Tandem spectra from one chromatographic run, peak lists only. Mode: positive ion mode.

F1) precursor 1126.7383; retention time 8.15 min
Mass,INTENSITY
86.096,330
136.075,451
185.165,114
213.159,149
215.138,86
326.243,70
1126.741,999

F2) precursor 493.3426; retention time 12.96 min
Mass,INTENSITY
86.096,111
104.107,631
184.073,999
313.274,48

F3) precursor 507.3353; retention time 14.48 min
Mass,INTENSITY
86.096,111
104.107,999
124.999,100
184.073,344

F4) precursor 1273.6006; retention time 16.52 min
Mass,INTENSITY
525.180,23
581.242,420
637.304,999
1273.602,573

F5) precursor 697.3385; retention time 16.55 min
Mass,INTENSITY
147.116,72
239.046,52
337.024,217
393.086,292
525.179,191
581.243,443
637.303,999
659.285,227

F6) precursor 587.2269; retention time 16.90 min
Mass,INTENSITY
456.228,54
483.217,155
511.213,130
527.208,68
587.227,999

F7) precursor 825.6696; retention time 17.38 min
Mass,INTENSITY
86.096,40
184.073,999
191.106,359
395.331,190
413.341,986

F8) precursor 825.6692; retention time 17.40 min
Mass,INTENSITY
86.096,36
184.073,970
191.106,352
215.143,26
395.331,207
413.341,999

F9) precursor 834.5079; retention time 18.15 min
Mass,INTENSITY
81.068,20
104.106,95
137.059,221
184.073,582
249.185,178
277.179,999
341.305,62
617.475,135
649.503,109
802.485,104
832.590,119
834.510,421

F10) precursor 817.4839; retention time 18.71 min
Mass,INTENSITY
86.096,57
184.073,999
515.260,51
814.628,44
817.483,395

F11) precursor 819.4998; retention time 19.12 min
Mass,INTENSITY
86.096,43
124.999,35
184.073,999
819.500,198

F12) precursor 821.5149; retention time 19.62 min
Mass,INTENSITY
86.096,32
124.999,24
184.073,999
519.293,50
821.515,300

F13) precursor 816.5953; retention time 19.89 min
Mass,INTENSITY
104.107,477
132.102,185
146.981,29
184.073,999
814.630,73
816.596,597

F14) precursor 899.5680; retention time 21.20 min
Mass,INTENSITY
81.070,45
414.219,67
432.228,453
609.307,108
627.317,999
899.567,163

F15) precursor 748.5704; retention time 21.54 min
Mass,INTENSITY
86.096,43
104.107,999
132.102,311
184.073,447
746.603,74
748.569,838

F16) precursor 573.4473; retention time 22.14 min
Mass,INTENSITY
104.107,153
132.102,46
573.448,999

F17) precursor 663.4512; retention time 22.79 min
Mass,INTENSITY
327.077,48
383.141,253
439.203,698
495.267,999
551.328,127
607.391,163
663.453,750

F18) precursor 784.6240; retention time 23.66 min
Mass,INTENSITY
184.073,999
276.269,226
766.615,114
767.618,52

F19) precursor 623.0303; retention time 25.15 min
Mass,INTENSITY
125.991,205
269.937,298
289.944,317
311.948,147
331.955,331
351.959,267
393.970,770
455.989,447
540.008,999

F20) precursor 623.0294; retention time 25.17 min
Mass,INTENSITY
125.991,167
269.937,190
289.945,195
331.954,340
351.960,307
393.972,653
455.988,423
540.007,999

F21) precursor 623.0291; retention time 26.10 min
Mass,INTENSITY
125.992,152
269.936,199
289.943,223
331.953,422
351.960,277
353.954,171
393.971,691
413.977,414
455.986,392
540.006,999

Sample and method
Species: Orbicella faveolata
Mass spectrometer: impact II
Preparation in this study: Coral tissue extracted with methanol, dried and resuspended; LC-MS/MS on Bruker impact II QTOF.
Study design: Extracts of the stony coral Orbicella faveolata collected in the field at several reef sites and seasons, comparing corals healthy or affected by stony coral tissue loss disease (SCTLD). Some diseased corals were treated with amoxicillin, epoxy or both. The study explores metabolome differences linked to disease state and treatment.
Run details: setting: Looe; health: healthy (SCTLD absent); treatment: amoxicillin; time: Fall; material: coral tissue extract
Dataset: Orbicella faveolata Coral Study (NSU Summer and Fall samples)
